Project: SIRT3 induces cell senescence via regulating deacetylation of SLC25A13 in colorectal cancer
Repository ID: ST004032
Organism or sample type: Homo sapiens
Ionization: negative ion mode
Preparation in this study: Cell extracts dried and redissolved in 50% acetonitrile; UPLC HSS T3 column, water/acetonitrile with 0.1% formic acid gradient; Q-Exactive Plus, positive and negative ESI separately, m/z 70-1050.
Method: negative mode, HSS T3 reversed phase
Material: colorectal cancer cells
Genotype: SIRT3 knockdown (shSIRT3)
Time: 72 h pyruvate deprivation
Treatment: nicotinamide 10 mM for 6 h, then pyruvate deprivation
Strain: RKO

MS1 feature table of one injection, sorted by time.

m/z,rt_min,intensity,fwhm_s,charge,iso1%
323.0271,13.89,3.2e5,9,-,-
206.8592,13.89,2.0e5,22,-,-
146.0229,13.91,2.3e5,30,-,-
631.9358,13.94,1.8e6,9,1,33
146.9641,13.94,3.2e5,6,-,-
122.0340,13.94,2.9e5,20,-,-
155.0444,13.94,2.3e5,32,-,-
164.0447,13.94,2.2e5,20,-,-
93.0075,13.94,1.8e5,19,-,-
103.9183,14.01,1.9e6,24,-,-
109.0388,14.01,1.1e6,13,-,-
240.9007,14.01,2.0e5,16,-,-
136.0498,14.06,4.0e5,25,-,-
86.0229,14.06,3.1e5,31,-,-
98.9472,14.06,2.4e5,16,-,-
108.0184,14.06,2.1e5,28,-,-
107.0232,14.07,3.8e5,22,-,-
140.0447,14.07,2.4e5,25,-,-
152.0447,14.07,2.3e5,17,-,-
125.0338,14.09,5.1e5,29,-,-
96.0072,14.09,3.8e5,31,-,-
180.0398,14.10,1.8e5,18,-,-
141.0287,14.12,5.3e5,33,-,-
101.0225,14.14,1.8e6,40,-,-
113.0337,14.15,4.7e5,27,-,-
119.0330,14.15,3.8e5,79,-,-
84.0072,14.17,8.4e5,30,-,-
129.0286,14.17,2.7e5,29,-,-
130.0127,14.24,2.8e5,22,-,-
96.9677,14.27,1.6e6,41,-,-
96.9677,14.34,1.5e6,12,-,-
100.0021,14.34,1.2e6,23,-,-
103.0018,14.34,2.3e5,40,-,-
118.0127,14.34,2.0e5,42,-,-
101.0225,14.45,1.8e6,10,-,-
103.9183,14.47,2.0e6,28,-,-
122.0228,14.49,1.1e6,38,-,-
96.9677,14.55,1.4e6,9,-,-
91.0018,14.55,1.2e6,44,-,-
134.0453,14.72,1.7e6,27,-,-
96.9677,14.72,1.4e6,20,-,-
122.0228,14.74,1.2e6,12,-,-
101.0225,14.80,1.9e6,17,-,-
119.0330,14.82,3.5e5,7,-,-
122.0228,14.84,1.2e6,7,-,-
103.9183,14.87,1.7e6,10,-,-
101.0225,14.90,1.8e6,5,-,-
89.0250,14.90,2.0e5,14,-,-
103.9183,14.94,1.8e6,5,-,-
119.0330,14.97,3.3e5,7,-,-
